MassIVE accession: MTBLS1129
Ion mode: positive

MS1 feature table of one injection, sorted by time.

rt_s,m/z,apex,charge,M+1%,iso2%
141,472.852,7.2e3,-,-,-
141,595.308,7.1e3,-,-,-
141,956.784,4.8e3,-,-,-
142,708.864,3.7e4,-,-,-
142,567.293,2.7e4,-,-,-
142,574.480,2.6e4,-,-,-
142,574.684,1.8e4,-,-,-
142,472.249,1.8e4,-,-,-
142,472.654,1.6e4,-,-,-
142,709.112,1.5e4,-,-,-
142,480.238,1.0e4,-,-,-
142,422.147,1.0e4,2,43,-
142,599.801,1.0e4,2,47,-
142,574.881,1.0e4,-,-,-
142,682.098,8.5e3,-,-,-
142,805.338,8.3e3,1,40,-
142,943.810,7.2e3,3,136,-
142,681.847,6.5e3,2,109,-
142,727.336,5.5e3,2,49,-
142,529.024,5.4e3,2,48,-
142,709.359,5.4e3,-,-,-
142,713.851,5.4e3,2,71,-
142,563.289,5.2e3,-,-,-
142,390.544,4.9e3,3,69,-
142,714.102,4.8e3,-,-,-
142,717.853,2.0e4,2,49,-
142,574.284,1.5e4,-,-,-
142,567.497,1.3e4,-,-,-
142,717.593,1.3e4,2,123,-
142,529.275,7.3e3,2,37,-
142,575.080,5.6e3,-,-,-
142,405.599,5.0e3,2,45,-
142,258.090,4.9e3,-,-,-
142,386.630,4.0e4,2,32,-
142,593.328,1.2e4,-,-,-
142,410.226,7.0e3,-,-,-
142,378.639,6.2e3,-,-,-
142,367.656,5.8e3,2,35,-
143,441.330,9.8e3,-,-,-
143,335.856,8.7e3,3,55,-
